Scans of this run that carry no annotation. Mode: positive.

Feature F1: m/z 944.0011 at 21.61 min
masses = [356.216,432.182,467.723,567.203,623.830,687.789,832.639,839.960,853.418,860.817,870.165,881.611,885.956,943.999];
heights = [0.246,0.347,0.271,0.237,0.441,0.186,0.144,0.322,0.297,0.271,0.297,0.288,0.322,1.000];

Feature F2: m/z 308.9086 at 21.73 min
masses = [140.983,160.907,231.045,234.960,269.924,274.913,276.160,276.984,281.913,287.992,289.973,291.882,297.923,306.255];
heights = [0.774,0.742,0.919,0.984,0.822,0.887,1.000,0.871,0.790,0.790,0.774,0.838,0.919,0.758];

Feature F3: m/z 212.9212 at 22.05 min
masses = [88.951,97.960,116.931,124.973,125.989,132.067,133.978,142.980,145.953,153.949,157.003,175.959,200.090,200.947];
heights = [0.471,0.479,0.462,0.462,0.370,0.412,1.000,0.420,0.462,0.479,0.462,0.471,0.378,0.849];

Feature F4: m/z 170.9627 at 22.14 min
masses = [70.024,100.998,116.930,125.982,126.987,130.011,134.940,134.983,136.981,142.052,151.020,152.861,161.956,167.041];
heights = [0.508,0.395,0.508,0.347,0.532,0.855,1.000,0.492,0.436,0.492,0.436,0.411,0.444,0.629];

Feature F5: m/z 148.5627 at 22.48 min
masses = [105.952,119.041,128.053,130.009,131.996,133.960,134.980,135.924];
heights = [0.322,0.509,0.428,0.527,0.295,0.679,1.000,0.259];

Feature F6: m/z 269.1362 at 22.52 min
masses = [136.068,146.061,152.954,179.919,191.956,198.981,212.142,215.907,226.921,245.935,246.993,251.088,259.120,269.136];
heights = [0.323,0.311,0.293,0.348,0.378,0.317,0.335,0.281,0.311,0.329,0.348,0.323,0.293,1.000];

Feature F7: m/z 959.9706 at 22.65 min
masses = [234.941,252.135,300.869,352.040,357.200,712.349,774.063,811.149,820.235,866.591,881.683,883.307,956.885,959.965];
heights = [0.280,0.313,0.133,0.287,0.213,0.140,0.233,0.227,0.280,0.260,0.127,0.213,0.227,1.000];

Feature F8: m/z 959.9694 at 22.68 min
masses = [144.076,236.290,485.268,672.719,686.622,719.377,766.789,825.672,832.617,842.706,847.255,893.704,898.096,959.982];
heights = [0.336,0.216,0.336,0.440,0.259,0.216,0.396,0.198,0.216,0.241,0.233,0.319,0.259,1.000];

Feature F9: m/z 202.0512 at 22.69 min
masses = [99.115,115.972,126.007,139.124,142.994,150.976,156.051,158.942,160.967,169.900,176.967,182.011,188.015,199.998];
heights = [0.509,0.528,0.454,0.472,0.463,1.000,0.380,0.426,0.500,0.389,0.657,0.426,0.546,0.759];

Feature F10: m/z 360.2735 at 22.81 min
masses = [177.897,206.106,248.878,275.857,286.072,294.873,300.899,307.925,320.892,330.386,331.888,332.029,340.984,360.272];
heights = [0.397,0.365,0.365,0.444,0.413,0.373,0.365,0.389,0.365,0.389,0.373,0.444,0.397,1.000];

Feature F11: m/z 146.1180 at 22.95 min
masses = [103.957,105.956,106.963,121.964,121.988,124.975,126.989,128.916,130.005,131.966,133.956,133.978,142.987,146.114];
heights = [0.325,0.427,0.718,0.282,0.402,0.513,0.427,0.436,0.513,0.564,0.282,1.000,0.974,0.299];

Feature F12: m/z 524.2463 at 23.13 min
masses = [185.033,203.131,219.177,357.140,397.854,399.859,436.891,443.780,459.175,462.809,474.348,507.511,516.500,524.241];
heights = [0.260,0.231,1.000,0.222,0.278,0.278,0.226,0.274,0.255,0.250,0.264,0.387,0.264,0.354];

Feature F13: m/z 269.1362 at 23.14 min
masses = [116.927,193.004,197.117,204.929,206.047,210.985,221.156,231.851,235.017,239.926,242.916,243.931,250.981,262.953];
heights = [0.718,0.676,0.493,0.634,0.451,0.662,0.634,0.676,1.000,0.704,0.493,0.578,0.465,0.564];

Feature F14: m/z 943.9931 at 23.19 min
masses = [355.137,408.892,476.317,505.287,507.309,810.623,854.215,854.947,858.707,862.271,909.292,910.474,940.727,943.984];
heights = [0.295,0.114,0.129,0.151,0.295,0.212,0.151,0.242,0.197,0.250,0.151,0.182,0.295,1.000];

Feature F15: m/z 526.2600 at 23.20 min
masses = [179.041,216.073,219.172,220.178,287.001,293.080,308.089,310.080,394.276,396.851,434.977,443.511,443.884,526.254];
heights = [0.189,0.098,1.000,0.316,0.100,0.098,0.494,0.111,0.131,0.127,0.105,0.111,0.131,0.134];

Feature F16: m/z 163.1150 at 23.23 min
masses = [97.960,100.974,110.033,112.974,124.971,130.045,133.975,134.975,137.057,141.006,142.982,152.991,155.976,161.096];
heights = [0.724,0.671,0.540,0.474,0.671,0.605,0.474,0.605,0.631,0.526,0.710,0.526,1.000,0.579];

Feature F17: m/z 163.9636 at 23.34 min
masses = [79.084,97.972,101.028,109.023,115.965,116.062,119.974,124.982,131.056,133.978,135.980,137.059,140.167,152.065];
heights = [0.376,0.449,0.486,0.449,0.495,0.422,0.431,0.542,0.440,0.495,0.477,1.000,0.440,0.523];

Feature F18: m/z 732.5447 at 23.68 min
masses = [158.170,184.070,184.075,263.215,415.270,498.929,540.781,578.813,584.352,591.739,625.760,658.183,696.743,701.664];
heights = [0.465,0.396,0.455,0.386,0.505,0.525,0.386,0.396,0.475,0.525,1.000,0.455,0.644,0.455];

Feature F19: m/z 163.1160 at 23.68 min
masses = [97.970,100.976,101.948,115.971,120.065,124.972,133.980,137.054,138.953,140.040,140.059,150.063,152.974,159.021];
heights = [0.541,0.418,0.582,0.428,0.500,0.551,1.000,0.531,0.510,0.428,0.571,0.643,0.428,0.479];

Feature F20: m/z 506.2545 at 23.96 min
masses = [129.063,162.023,214.168,217.158,256.171,308.759,310.817,320.960,335.160,361.202,377.209,396.878,425.121,449.844];
heights = [0.561,0.573,0.549,0.549,0.610,0.976,0.768,0.549,0.659,0.695,0.805,1.000,0.573,0.866];

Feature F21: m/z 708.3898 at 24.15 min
masses = [133.087,144.006,145.058,145.108,199.082,221.152,258.022,290.121,317.105,440.304,547.220,605.979,633.355,708.382];
heights = [0.400,0.324,0.338,0.365,0.324,0.359,0.324,0.365,0.317,0.317,0.352,0.365,0.427,1.000];

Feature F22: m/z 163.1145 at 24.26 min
masses = [77.903,97.950,112.968,124.978,127.920,130.045,131.987,133.976,135.015,137.053,140.056,142.974,143.999,150.068];
heights = [0.551,0.607,0.551,0.551,0.528,0.697,0.573,0.719,0.562,1.000,0.562,0.584,0.517,0.573];

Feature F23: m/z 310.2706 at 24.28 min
masses = [111.941,114.953,231.948,240.965,261.951,262.917,266.057,274.956,276.901,277.911,287.921,294.936,304.924,310.274];
heights = [0.423,0.374,0.528,0.398,0.439,0.455,0.382,0.528,1.000,0.447,0.431,0.382,0.480,0.618];

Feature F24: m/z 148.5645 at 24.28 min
masses = [105.955,106.996,109.032,123.960,128.053,128.991,130.004,133.960,135.975,136.974,137.058,146.990];
heights = [0.564,0.276,0.239,0.294,0.399,0.368,1.000,0.239,0.294,0.264,0.307,0.276];

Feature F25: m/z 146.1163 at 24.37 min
masses = [88.985,97.956,99.882,100.115,103.951,115.970,121.967,123.040,123.964,124.972,129.144,131.961,133.978,142.985];
heights = [0.424,0.416,0.448,0.440,0.616,0.472,0.728,0.392,0.672,0.888,0.520,1.000,0.728,0.416];

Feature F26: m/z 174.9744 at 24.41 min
masses = [119.082,122.019,124.024,124.968,133.980,135.091,135.142,138.950,140.946,142.977,146.995,156.961,158.964,167.967];
heights = [0.474,0.395,0.395,0.518,1.000,0.360,0.360,0.833,0.447,0.395,0.360,0.860,0.395,0.351];

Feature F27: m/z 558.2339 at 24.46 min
masses = [156.098,211.011,219.175,219.215,264.762,267.087,365.095,402.747,431.199,459.832,481.465,517.826,556.373,558.228];
heights = [0.191,0.227,1.000,0.295,0.245,0.209,0.214,0.195,0.227,0.205,0.273,0.205,0.396,0.441];

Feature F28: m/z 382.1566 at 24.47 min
masses = [148.002,182.051,194.053,237.192,250.115,265.105,269.934,292.876,296.861,297.900,332.889,343.379,348.182,382.152];
heights = [0.283,0.908,0.250,0.272,1.000,0.304,0.293,0.272,0.299,0.255,0.266,0.250,0.337,0.685];

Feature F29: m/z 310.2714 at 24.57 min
masses = [131.870,184.927,199.065,218.938,252.909,255.150,255.925,268.915,277.908,278.923,294.919,299.900,307.875,310.272];
heights = [0.242,0.222,0.217,0.263,0.268,0.222,0.288,0.258,0.232,0.278,0.369,0.227,0.247,1.000];

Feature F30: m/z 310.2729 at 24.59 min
masses = [118.928,162.001,179.005,196.021,232.963,258.904,260.909,277.034,281.883,284.064,284.876,286.900,294.917,310.272];
heights = [0.365,0.373,0.365,0.398,0.390,0.458,0.441,0.373,0.398,0.441,0.432,0.525,1.000,0.720];

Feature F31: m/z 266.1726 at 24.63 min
masses = [134.950,138.987,154.992,156.974,158.990,180.942,195.960,223.103,228.926,230.935,239.938,258.931,262.946,266.174];
heights = [0.397,0.397,0.294,0.404,0.302,0.331,0.272,0.404,0.302,0.287,0.272,0.382,0.338,1.000];

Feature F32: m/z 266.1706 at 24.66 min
masses = [53.940,127.006,180.963,182.905,221.923,223.079,231.930,232.948,241.091,248.066,251.082,252.957,263.905,264.118];
heights = [0.803,1.000,0.787,0.820,0.836,0.738,0.935,0.705,0.787,0.787,0.721,0.918,0.836,0.869];

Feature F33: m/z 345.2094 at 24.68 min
masses = [134.113,200.150,204.952,219.139,225.041,230.066,242.914,244.263,251.915,262.908,283.086,287.174,315.060,345.206];
heights = [0.491,0.424,0.466,0.551,0.441,0.585,0.398,0.525,0.508,0.415,0.390,0.517,0.390,1.000];

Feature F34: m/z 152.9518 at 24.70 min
masses = [100.020,110.006,110.973,116.932,121.046,122.047,125.951,125.987,132.957,134.948,138.056,139.873,140.059];
heights = [0.404,0.404,1.000,0.930,0.412,0.290,0.430,0.368,0.324,0.728,0.386,0.175,0.211];

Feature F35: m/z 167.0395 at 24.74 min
masses = [106.973,111.082,116.931,125.990,134.943,134.968,138.847,141.186,142.985,144.001,146.973,152.954,155.969,161.038];
heights = [0.398,0.382,0.276,0.374,0.358,0.154,0.521,0.187,1.000,0.301,0.439,0.610,0.455,0.236];

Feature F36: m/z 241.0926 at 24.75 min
masses = [92.000,115.965,138.983,143.821,145.106,152.949,155.046,177.134,185.014,196.069,208.161,227.152,227.953,230.928];
heights = [0.494,0.612,1.000,0.494,0.753,0.494,0.506,0.518,0.624,0.729,0.506,0.624,0.494,0.541];

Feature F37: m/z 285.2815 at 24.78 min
masses = [114.953,132.962,194.896,201.186,215.889,224.049,224.123,233.137,235.957,242.139,260.897,260.929,269.912,283.179];
heights = [0.862,0.862,0.879,0.879,0.983,0.828,0.845,0.965,0.811,0.914,1.000,0.862,0.845,0.845];

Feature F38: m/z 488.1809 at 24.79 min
masses = [210.114,368.843,370.188,401.659,403.910,406.832,413.708,428.855,439.835,448.852,460.216,464.877,467.742,470.347];
heights = [0.409,0.409,0.427,0.409,0.391,0.436,0.527,0.618,0.482,0.527,0.455,1.000,0.473,0.409];

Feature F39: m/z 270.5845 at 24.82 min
masses = [192.069,207.067,208.035,214.128,216.064,224.996,230.062,232.078,234.953,241.134,246.768,247.925,251.905,253.147];
heights = [0.688,1.000,0.672,0.918,0.836,0.787,0.688,0.688,0.951,0.902,0.672,0.672,0.803,0.705];

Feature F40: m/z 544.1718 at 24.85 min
masses = [106.048,248.007,405.481,407.120,458.784,464.011,464.871,473.486,477.184,490.001,498.492,498.992,507.998,544.175];
heights = [0.238,0.265,0.281,0.275,0.296,0.286,0.296,0.249,0.354,0.270,0.608,0.418,0.254,1.000];

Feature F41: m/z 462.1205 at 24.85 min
masses = [175.021,182.045,183.050,194.048,194.909,251.113,253.140,257.037,285.128,378.134,398.254,449.482,460.253,462.126];
heights = [0.464,0.640,0.392,0.944,0.384,0.424,0.432,0.392,0.416,0.472,0.424,0.528,0.400,1.000];

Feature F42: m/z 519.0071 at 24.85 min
masses = [226.939,378.068,398.858,412.090,413.804,451.486,464.289,464.834,498.481,504.022,506.087,507.504,507.993,517.173];
heights = [0.427,0.646,0.518,0.336,0.354,0.391,0.400,0.364,0.773,0.655,0.436,1.000,0.391,0.345];

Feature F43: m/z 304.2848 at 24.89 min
masses = [130.977,136.937,169.162,231.034,241.273,251.930,260.010,260.912,262.005,267.099,273.888,291.139,300.937,304.282];
heights = [0.209,0.126,0.175,0.152,0.129,0.138,0.178,0.140,0.203,0.132,0.135,0.140,0.143,1.000];

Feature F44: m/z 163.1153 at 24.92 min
masses = [58.055,101.034,110.041,111.040,119.041,119.963,129.038,132.971,134.975,137.058,142.990,147.077,149.066,156.956];
heights = [0.519,1.000,0.461,0.500,0.490,0.481,0.519,0.519,0.490,0.606,0.510,0.490,0.500,0.558];

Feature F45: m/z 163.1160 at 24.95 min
masses = [89.998,101.038,119.040,128.051,129.038,131.058,133.982,134.060,137.056,137.949,140.059,143.999,145.960,160.073];
heights = [0.678,0.701,0.655,1.000,0.506,0.874,0.689,0.517,0.988,0.563,0.609,0.552,0.632,0.701];

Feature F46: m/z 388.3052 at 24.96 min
masses = [173.009,203.945,273.925,291.903,299.177,302.890,317.939,329.242,330.383,348.416,357.005,375.860,381.875,388.303];
heights = [0.281,0.343,0.365,0.303,0.264,0.270,0.320,0.270,0.275,0.264,0.270,0.354,0.309,1.000];

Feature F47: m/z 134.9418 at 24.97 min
masses = [97.958,106.959,107.070,110.007,119.061,123.038,124.975];
heights = [0.096,0.478,0.348,0.313,0.452,0.417,1.000];

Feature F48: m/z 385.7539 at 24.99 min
masses = [113.080,144.104,196.986,197.072,227.191,296.929,329.875,339.118,340.217,342.142,342.370,343.184,354.852,355.204];
heights = [0.850,0.883,0.717,0.917,0.700,0.700,1.000,0.667,0.750,0.933,0.667,1.000,0.933,0.733];

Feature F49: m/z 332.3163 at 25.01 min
masses = [135.105,154.132,163.088,204.176,217.077,230.898,241.202,267.106,270.276,299.897,302.118,305.925,321.245,332.316];
heights = [0.405,0.405,0.382,0.420,0.435,0.496,0.374,0.443,0.863,0.527,0.427,0.382,0.435,1.000];

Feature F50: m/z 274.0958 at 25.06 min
masses = [142.185,162.941,180.951,193.973,198.937,209.953,216.941,234.950,236.016,247.075,251.099,252.961,268.799,269.915];
heights = [0.333,0.606,0.424,0.348,0.371,0.394,1.000,0.606,0.402,0.348,0.379,0.371,0.508,0.371];

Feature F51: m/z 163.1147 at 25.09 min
masses = [93.021,101.032,109.999,110.041,116.965,121.035,122.048,128.052,131.009,134.977,140.059,141.016,142.988,152.947];
heights = [0.441,0.542,0.441,0.754,0.508,0.483,0.449,1.000,0.500,0.500,0.500,0.475,0.458,0.432];

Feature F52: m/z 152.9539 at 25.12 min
masses = [109.983,110.975,116.931,120.031,123.102,129.038,134.939,134.976,141.957,142.069,143.078,149.066,151.132];
heights = [0.869,0.606,0.869,0.787,0.754,0.951,0.787,0.902,0.459,0.918,0.935,0.836,1.000];

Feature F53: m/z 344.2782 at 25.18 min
masses = [131.082,244.155,263.928,269.005,275.890,282.987,289.081,298.855,323.974,324.945,328.157,332.157,337.970,344.282];
heights = [0.298,0.292,0.397,0.391,0.273,0.317,0.280,0.323,0.410,0.335,0.317,0.317,0.273,1.000];

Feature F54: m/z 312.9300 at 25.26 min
masses = [184.141,233.149,235.053,250.862,257.966,258.893,273.968,275.986,292.141,293.080,294.916,295.939,301.897,304.022];
heights = [0.455,0.447,0.428,0.473,0.500,0.562,0.438,0.518,0.509,0.473,1.000,0.554,0.447,0.482];

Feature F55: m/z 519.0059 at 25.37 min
masses = [137.046,193.043,413.864,450.317,452.890,475.110,475.726,479.851,479.888,480.483,488.343,498.495,500.982,507.497];
heights = [0.254,0.238,0.238,0.316,0.212,0.212,0.212,0.332,0.244,0.368,0.280,1.000,0.223,0.202];

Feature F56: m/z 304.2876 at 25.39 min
masses = [107.080,110.095,193.126,234.923,245.892,252.110,258.311,262.914,262.937,263.900,265.082,284.112,291.140,302.070];
heights = [0.657,0.657,0.714,0.614,0.686,0.643,0.657,0.629,0.671,0.671,0.657,0.843,1.000,0.900];

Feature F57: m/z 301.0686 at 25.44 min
masses = [194.904,195.068,216.985,237.922,248.029,258.932,262.908,269.259,275.181,278.181,279.067,281.262,289.118,299.317];
heights = [0.595,0.620,0.671,0.583,0.861,0.772,0.544,0.722,0.583,0.646,0.570,1.000,0.583,0.759];

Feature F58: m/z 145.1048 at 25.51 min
masses = [103.957,106.965,107.963,115.970,121.965,123.959,124.972,124.989,130.007,131.960,133.963,133.982,134.936,142.986];
heights = [0.398,1.000,0.363,0.487,0.947,0.363,0.478,0.416,0.381,0.637,0.381,0.947,0.336,0.620];

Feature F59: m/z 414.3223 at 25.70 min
masses = [184.082,200.918,232.915,281.150,297.042,299.904,313.213,324.920,331.139,360.357,380.939,384.117,389.961,398.156];
heights = [0.956,0.702,0.836,0.821,0.776,1.000,0.702,0.776,0.687,0.836,0.762,0.702,0.731,0.687];

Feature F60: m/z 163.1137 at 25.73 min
masses = [92.025,97.962,106.961,119.047,128.050,131.047,135.181,137.055,142.980,147.024,148.058,148.998,149.062,151.064];
heights = [0.707,0.616,0.576,0.768,0.959,0.556,0.616,0.545,0.808,0.556,0.556,0.646,1.000,0.636];

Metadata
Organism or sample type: Mus musculus
MS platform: maXis
Material: brain
Project: Autism MIA mouse model 20140808
